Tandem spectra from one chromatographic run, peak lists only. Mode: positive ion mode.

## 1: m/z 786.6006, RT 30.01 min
184.042 1.00; 601.696 0.09; 614.835 0.03; 645.625 0.19; 675.782 0.05; 768.715 0.10; 769.721 0.04

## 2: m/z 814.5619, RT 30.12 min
183.969 0.38; 574.309 0.11; 629.609 0.24; 655.583 0.06; 658.582 0.10; 673.677 0.10; 674.508 0.07; 714.577 0.06; 754.594 0.04; 755.641 0.12; 778.621 0.16; 796.022 0.05; 796.634 1.00; 797.501 0.05

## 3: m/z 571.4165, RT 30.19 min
331.146 0.11; 372.263 0.11; 427.397 0.11; 436.832 0.14; 453.550 0.16; 495.580 0.15; 505.229 0.11; 506.935 0.16; 511.344 0.23; 512.730 0.17; 527.265 0.15; 541.675 0.26; 545.339 0.17; 550.665 0.12; 553.590 0.52; 554.533 1.00; 562.190 0.33; 563.127 0.37

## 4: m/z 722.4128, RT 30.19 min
115.111 0.01; 165.975 0.01; 173.154 0.02; 184.073 0.13; 185.077 0.01; 213.125 0.06; 382.055 0.01; 383.996 0.01; 386.896 0.01; 522.482 0.01; 532.278 0.20; 533.283 0.02; 613.331 0.01; 693.889 0.01; 722.413 1.00

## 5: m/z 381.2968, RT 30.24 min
151.104 0.04; 171.204 0.06; 193.192 0.04; 217.160 0.08; 221.238 0.08; 268.206 0.04; 271.159 0.04; 285.248 0.05; 307.366 0.16; 321.335 0.31; 323.224 0.05; 325.373 0.04; 337.212 0.04; 339.150 0.03; 345.418 0.18; 349.371 0.08; 363.395 1.00; 364.439 0.18

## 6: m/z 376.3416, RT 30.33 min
151.096 0.06; 184.145 0.05; 189.163 0.09; 195.145 0.08; 215.245 0.04; 256.254 0.07; 291.222 0.10; 294.242 0.07; 299.328 0.06; 302.370 0.07; 323.341 0.06; 326.813 0.14; 332.193 0.09; 335.289 0.24; 341.206 0.17; 350.023 0.09; 358.367 0.12; 359.391 1.00

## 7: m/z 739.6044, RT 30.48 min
184.070 0.12; 277.005 0.08; 375.285 0.08; 378.428 0.10; 399.426 1.00; 473.392 0.09; 580.485 0.08; 598.541 0.31; 607.664 0.08; 615.597 0.08; 665.742 0.66; 679.454 0.13; 680.690 0.19; 681.664 0.14; 688.621 0.09; 696.396 0.16; 721.561 0.62; 722.550 0.27

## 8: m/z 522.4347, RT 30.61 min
311.293 0.16; 504.825 0.14; 505.469 1.00

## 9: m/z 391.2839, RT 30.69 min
71.071 0.12; 113.021 0.35; 149.028 0.95; 166.928 0.27; 261.183 0.22; 279.199 1.00; 347.422 0.03; 365.256 0.03; 373.451 0.07; 374.392 0.03; 382.935 0.03

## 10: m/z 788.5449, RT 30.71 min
184.007 1.00; 184.966 0.04; 603.716 0.29; 647.696 0.04; 650.674 0.06; 711.614 0.04; 729.604 0.07; 770.668 0.76

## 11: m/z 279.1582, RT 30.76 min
148.978 0.35; 165.092 0.03; 167.024 0.19; 177.161 0.05; 181.113 0.06; 201.173 0.05; 205.030 1.00; 218.982 0.16; 223.214 0.04; 261.173 0.28

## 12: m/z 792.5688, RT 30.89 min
183.958 0.24; 605.656 0.04; 606.734 0.04; 607.647 0.23; 651.648 0.41; 652.532 0.11; 660.656 0.03; 669.404 0.04; 690.609 0.05; 691.548 0.11; 692.572 0.36; 733.648 0.09; 756.677 0.22; 774.621 1.00

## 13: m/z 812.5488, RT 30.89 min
184.073 1.00; 185.077 0.03; 207.998 0.07; 627.533 0.03; 629.474 0.14; 753.466 0.12

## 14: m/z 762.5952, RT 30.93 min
184.092 1.00; 185.115 0.22; 186.071 0.12; 309.356 0.04; 373.372 0.04; 383.015 0.03; 390.415 0.05; 489.541 0.03; 577.760 0.43; 621.058 0.04; 621.726 0.22; 628.930 0.05; 638.756 0.07; 672.708 0.04; 703.740 0.08; 719.797 0.04; 744.826 0.27

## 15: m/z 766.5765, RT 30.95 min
184.003 1.00; 184.899 0.05; 480.507 0.05; 526.433 0.10; 598.551 0.05; 625.635 0.48; 646.906 0.04; 668.745 0.10; 707.682 0.35; 708.635 0.07; 721.710 0.06; 723.772 0.09; 725.581 0.03; 730.929 0.04; 734.651 0.06; 735.535 0.03; 748.665 0.17; 749.731 0.20

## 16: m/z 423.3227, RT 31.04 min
175.135 0.08; 231.187 0.08; 237.143 0.06; 243.292 0.09; 293.270 0.11; 317.304 0.10; 347.393 0.14; 349.057 0.12; 355.128 0.14; 360.365 0.10; 363.218 0.32; 382.239 0.11; 387.439 0.16; 391.385 0.07; 404.749 0.18; 405.424 1.00; 406.443 0.22; 414.925 0.26

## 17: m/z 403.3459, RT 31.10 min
150.071 0.05; 177.141 0.08; 195.206 0.04; 231.268 0.06; 273.181 0.07; 277.337 0.05; 284.320 0.04; 329.321 0.19; 343.282 0.08; 359.092 0.09; 361.100 0.10; 362.331 0.04; 365.663 0.08; 367.337 0.46; 384.409 0.22; 385.375 1.00; 386.435 0.04; 395.384 0.07

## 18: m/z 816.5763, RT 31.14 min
183.970 0.17; 675.606 0.06; 676.525 0.25; 716.566 0.52; 780.585 0.06; 798.621 1.00; 799.673 0.10

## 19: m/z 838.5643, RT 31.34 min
183.949 0.15; 341.325 0.05; 653.040 0.06; 653.718 0.55; 655.620 0.12; 679.521 0.04; 697.628 0.20; 698.632 0.08; 740.719 0.07; 756.599 0.04; 777.688 0.06; 779.561 1.00; 780.714 0.12; 794.628 0.05; 795.594 0.13; 802.740 0.05; 820.644 0.59; 838.569 0.04

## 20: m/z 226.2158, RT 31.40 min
86.080 0.27; 141.926 0.05; 165.050 0.06; 166.177 0.20; 167.193 0.67; 168.114 0.32; 180.201 0.07; 181.067 0.29; 183.175 0.23; 185.152 0.18; 190.191 0.13; 196.230 0.11; 209.238 1.00

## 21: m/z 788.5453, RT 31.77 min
184.014 1.00; 603.655 0.21; 647.707 0.06; 688.538 0.06; 711.611 0.10; 729.635 0.15; 770.679 0.83

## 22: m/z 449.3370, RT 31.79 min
211.010 0.07; 267.335 0.06; 328.890 0.07; 349.281 0.07; 372.153 0.08; 389.313 1.00; 390.299 0.25; 391.263 0.17; 403.402 0.14; 404.366 0.08; 407.391 0.37; 408.303 0.37; 418.823 0.14; 419.877 0.11; 430.459 0.10; 431.438 0.84; 433.361 0.10; 440.222 0.09

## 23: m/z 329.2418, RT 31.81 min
113.115 0.05; 174.921 0.05; 191.162 0.05; 239.262 0.11; 247.148 0.16; 250.970 0.17; 252.953 1.00; 255.120 0.17; 259.199 0.07; 269.042 0.47; 271.278 0.07; 286.882 0.16; 287.954 0.06; 294.161 0.09; 297.843 0.06; 301.315 0.14; 311.298 0.42; 312.226 0.19

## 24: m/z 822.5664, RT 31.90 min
184.038 0.17; 431.370 0.05; 538.368 0.04; 556.447 0.04; 582.546 0.16; 637.695 0.07; 639.724 0.03; 663.639 0.05; 681.533 0.13; 698.693 0.03; 722.615 0.05; 760.823 0.04; 762.827 0.05; 763.709 0.19; 779.880 0.05; 786.776 0.09; 790.834 0.07; 804.740 1.00

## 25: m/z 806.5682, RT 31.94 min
183.970 0.65; 568.443 0.07; 621.673 0.13; 623.573 0.38; 660.630 0.08; 665.690 0.10; 688.600 0.09; 710.653 0.06; 746.700 0.13; 747.587 1.00; 748.633 0.13; 756.704 0.12; 763.379 0.08; 770.699 0.06; 771.630 0.06; 774.584 0.13; 788.602 0.66; 789.592 0.06

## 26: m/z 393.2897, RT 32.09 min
94.107 0.05; 112.876 0.04; 124.917 0.05; 149.023 1.00; 150.026 0.93; 151.028 0.44; 155.011 0.15; 168.036 0.07; 203.211 0.05; 221.906 0.05; 227.040 0.05; 294.311 0.07; 295.317 0.08

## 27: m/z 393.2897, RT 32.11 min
71.994 0.12; 113.090 0.20; 114.102 0.20; 148.954 0.83; 149.941 0.73; 150.958 0.61; 155.070 0.09; 167.066 0.26; 168.048 0.26; 169.025 0.18; 262.155 0.12; 263.143 0.12; 279.255 0.28; 280.176 0.66; 281.187 1.00; 352.344 0.08; 357.388 0.07; 375.327 0.33

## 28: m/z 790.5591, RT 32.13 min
184.012 0.26; 605.668 1.00; 649.747 0.04; 650.523 0.18; 690.657 0.24; 730.658 0.03; 731.643 0.06; 755.771 0.04; 772.699 0.60

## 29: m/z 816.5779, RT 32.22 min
184.009 0.19; 631.794 0.03; 675.877 0.12; 676.633 0.40; 716.711 0.31; 757.723 0.08; 780.687 0.08; 798.694 1.00; 799.791 0.04

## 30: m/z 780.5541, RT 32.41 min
183.984 0.74; 514.403 0.03; 597.586 0.19; 639.711 0.35; 656.671 0.03; 720.697 0.06; 721.574 1.00; 722.663 0.09; 762.559 0.36; 763.543 0.03; 780.559 0.09

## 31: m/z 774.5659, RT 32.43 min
184.029 0.14; 534.441 0.19; 633.628 0.06; 674.581 0.06; 714.714 0.03; 715.689 0.06; 756.677 1.00

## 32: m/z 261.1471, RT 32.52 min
129.138 0.45; 153.079 0.36; 159.858 0.34; 187.144 1.00; 237.258 0.32; 252.206 0.36

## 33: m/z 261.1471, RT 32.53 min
121.026 0.09; 134.030 0.09; 136.950 0.18; 156.127 0.07; 163.203 0.10; 170.126 0.09; 185.146 0.15; 197.044 0.25; 201.128 0.11; 202.195 0.07; 203.112 0.29; 205.217 0.11; 219.025 0.05; 233.290 0.09; 243.280 1.00; 244.113 0.23

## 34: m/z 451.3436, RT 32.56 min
139.113 0.07; 195.173 0.07; 283.196 0.16; 288.256 0.08; 341.290 0.07; 388.395 0.13; 391.354 0.51; 392.342 0.09; 406.418 0.10; 407.297 0.17; 411.198 0.06; 414.241 0.13; 416.420 0.07; 422.042 0.13; 433.525 1.00; 434.449 0.28; 435.838 0.07; 442.992 0.08

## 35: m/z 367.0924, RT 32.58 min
133.161 0.04; 219.136 0.03; 261.236 0.03; 307.250 1.00; 308.382 0.07; 309.132 0.29; 321.375 0.03; 325.306 0.23; 331.374 0.13; 340.261 0.17; 348.386 0.04; 349.385 0.45

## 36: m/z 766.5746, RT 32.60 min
183.952 1.00; 377.274 0.04; 395.906 0.04; 467.495 0.04; 468.521 0.04; 481.446 0.04; 482.497 0.09; 526.517 0.06; 583.612 0.04; 625.620 0.27; 666.863 0.05; 668.590 0.11; 706.440 0.06; 707.584 0.43; 708.530 0.10; 723.786 0.04; 748.668 0.27; 749.579 0.15

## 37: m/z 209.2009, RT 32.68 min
132.924 0.05; 137.067 0.03; 139.176 0.06; 149.040 0.34; 151.112 0.04; 163.114 0.10; 166.861 0.24; 167.984 0.16; 173.195 0.05; 177.227 0.05; 191.155 1.00

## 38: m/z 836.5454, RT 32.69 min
146.981 0.04; 184.073 1.00; 252.264 0.03; 341.308 0.03; 374.732 0.03; 466.302 0.03; 565.391 0.06; 631.357 0.03; 651.535 0.11; 653.474 0.70; 653.601 0.07; 695.479 0.14; 777.467 0.22; 793.457 0.04; 802.817 0.03

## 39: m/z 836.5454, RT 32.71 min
184.071 0.06; 651.618 1.00; 653.580 0.10; 695.682 0.07; 748.712 0.04; 777.561 0.80; 778.375 0.04; 793.591 0.09; 818.616 0.16

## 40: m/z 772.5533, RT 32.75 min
184.038 0.40; 364.422 0.15; 409.388 0.04; 532.528 0.05; 560.530 0.03; 576.580 0.03; 631.594 0.44; 736.658 0.07; 754.627 1.00; 755.863 0.07

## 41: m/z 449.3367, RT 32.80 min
219.171 0.14; 290.161 0.13; 307.020 0.22; 315.194 0.12; 353.257 0.12; 361.278 0.19; 389.376 1.00; 390.161 0.47; 393.189 0.11; 404.346 0.18; 405.424 0.17; 407.388 0.31; 417.344 0.13; 419.436 0.25; 432.345 0.15; 438.329 0.16; 439.925 0.18; 446.185 0.15

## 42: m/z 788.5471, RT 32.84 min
184.026 1.00; 364.304 0.03; 603.662 0.34; 647.536 0.07; 729.658 0.11; 770.623 0.38

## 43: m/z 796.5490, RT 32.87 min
183.975 1.00; 185.005 0.03; 502.514 0.03; 556.315 0.04; 613.639 0.10; 637.689 0.03; 655.552 0.35; 735.626 0.05; 736.674 0.07; 737.607 0.60; 739.015 0.03; 753.441 0.03; 760.528 0.04; 761.566 0.03; 764.588 0.04; 778.580 0.85; 779.539 0.08

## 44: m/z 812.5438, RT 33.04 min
184.053 0.69; 185.067 0.05; 605.705 0.06; 627.586 1.00; 628.649 0.05; 629.522 0.09; 671.550 0.21; 714.642 0.06; 725.583 0.16; 727.937 0.05; 752.819 0.11; 753.621 0.64; 754.721 0.08; 776.606 0.10; 780.752 0.07; 793.589 0.07; 794.665 0.98; 795.545 0.10

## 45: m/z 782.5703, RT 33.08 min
183.952 1.00; 184.956 0.04; 544.497 0.20; 599.596 0.14; 641.611 0.29; 723.580 0.70; 724.592 0.04; 746.680 0.03; 764.671 0.19

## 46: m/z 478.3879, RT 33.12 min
127.980 0.16; 306.666 0.22; 308.357 0.21; 337.665 0.32; 362.441 0.17; 405.662 0.20; 418.189 0.65; 419.308 0.64; 432.492 0.17; 433.451 0.33; 434.313 0.27; 435.284 0.26; 442.531 0.35; 448.914 0.33; 459.878 0.50; 461.505 1.00; 462.713 0.30; 469.497 0.36

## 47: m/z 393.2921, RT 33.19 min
71.093 0.11; 114.077 0.13; 148.977 0.50; 149.943 0.38; 151.004 0.23; 155.046 0.17; 169.056 0.07; 239.293 0.14; 262.228 0.07; 279.291 0.07; 280.168 0.41; 281.205 1.00; 333.262 0.62; 351.244 0.12; 357.441 0.09; 361.437 0.07; 375.350 0.44; 384.838 0.07

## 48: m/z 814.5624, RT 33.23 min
184.023 0.38; 341.326 0.03; 629.721 0.23; 655.694 0.14; 673.622 0.39; 674.699 0.11; 714.602 0.18; 755.660 0.10; 771.644 0.04; 778.626 0.11; 780.721 0.05; 796.653 1.00; 797.627 0.09

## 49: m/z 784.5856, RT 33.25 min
184.000 1.00; 185.068 0.04; 361.333 0.03; 502.386 0.03; 546.397 0.04; 599.688 0.05; 643.638 0.06; 725.617 0.15; 748.762 0.03; 766.607 0.19; 767.615 0.05

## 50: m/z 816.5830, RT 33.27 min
183.994 0.22; 341.403 0.04; 631.701 0.07; 639.703 0.04; 642.517 0.03; 657.684 0.08; 675.571 0.16; 676.585 0.14; 716.622 0.17; 755.487 0.04; 757.518 0.05; 780.553 0.14; 798.654 1.00; 799.645 0.04; 816.585 0.05

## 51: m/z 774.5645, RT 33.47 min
183.965 0.23; 339.316 0.04; 534.369 0.17; 633.682 0.05; 634.617 0.09; 674.617 0.35; 731.553 0.04; 738.536 0.04; 756.626 1.00; 757.281 0.07

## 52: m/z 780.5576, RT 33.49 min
183.956 1.00; 392.358 0.03; 597.629 0.20; 639.660 0.37; 721.568 0.93; 722.648 0.04; 762.692 0.29

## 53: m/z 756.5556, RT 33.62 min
184.005 1.00; 393.313 0.06; 516.436 0.03; 573.663 0.10; 614.770 0.03; 615.631 0.17; 697.617 0.39; 713.643 0.04; 738.621 0.36; 739.627 0.05

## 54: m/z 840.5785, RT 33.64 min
184.101 0.18; 502.607 0.06; 572.511 0.05; 655.737 0.56; 657.784 0.06; 681.705 0.04; 699.643 0.23; 700.695 0.16; 702.611 0.11; 740.610 0.34; 780.610 0.15; 781.683 0.27; 782.844 0.04; 797.742 0.07; 804.793 0.12; 806.674 0.06; 808.667 0.05; 822.660 1.00

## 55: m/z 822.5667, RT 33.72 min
184.032 0.18; 431.401 0.04; 582.523 0.14; 637.754 0.20; 639.683 0.21; 663.715 0.06; 681.713 0.22; 698.713 0.04; 724.667 0.06; 761.635 0.07; 762.630 0.14; 763.745 0.91; 764.766 0.21; 778.842 0.04; 779.812 0.08; 786.745 0.05; 790.835 0.05; 804.694 1.00

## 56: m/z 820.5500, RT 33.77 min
184.041 0.19; 635.596 0.08; 637.664 0.13; 679.634 0.07; 761.535 1.00; 762.366 0.05; 777.571 0.06; 784.732 0.04; 802.677 0.39; 803.691 0.04

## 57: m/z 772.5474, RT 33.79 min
184.032 1.00; 409.414 0.03; 507.022 0.04; 532.346 0.04; 579.753 0.04; 613.534 0.03; 631.668 0.32; 654.673 0.05; 695.760 0.03; 712.705 0.03; 713.605 0.08; 722.475 0.05; 729.608 0.08; 736.829 0.04; 753.930 0.09; 754.684 0.93; 755.744 0.12; 763.257 0.05

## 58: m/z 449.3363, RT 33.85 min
293.361 0.07; 309.343 0.06; 345.186 0.05; 349.224 0.06; 351.411 0.05; 373.436 0.06; 386.281 0.08; 389.256 0.25; 399.265 0.06; 405.383 0.09; 407.487 0.13; 412.121 0.10; 415.285 0.06; 431.469 1.00; 433.287 0.09; 438.432 0.19; 439.815 0.08; 440.948 0.08

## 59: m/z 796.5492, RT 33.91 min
184.032 1.00; 407.180 0.04; 520.532 0.03; 556.402 0.04; 613.473 0.09; 640.611 0.06; 655.620 0.35; 736.621 0.05; 737.625 0.69; 753.682 0.05; 760.702 0.06; 778.680 0.91; 779.776 0.05

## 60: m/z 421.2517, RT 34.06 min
155.010 0.39; 222.998 0.11; 265.245 0.17; 267.175 0.13; 277.229 0.14; 281.325 0.16; 295.192 0.67; 309.183 0.65; 351.330 0.88; 361.360 0.15; 363.229 0.27; 375.298 0.14; 379.391 0.11; 391.653 0.14; 402.291 0.11; 403.432 1.00; 404.400 0.12; 412.289 0.17

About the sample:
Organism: Papio anubis
Mass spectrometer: LTQ Orbitrap Velos (Thermo Scientific)
Study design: Study of how moderate maternal nutrient restriction causing intrauterine growth restriction affects fetal baboon cardiac tissue. Lipidomics of fetal heart tissue was done, with fetuses from control-fed or 70% diet-restricted mothers.
Material: fetal cardiac tissue
Dataset: MetaboLights MTBLS426 - GNPS Sexual dimorphism in the fetal cardiac response to maternal nutrient restriction.
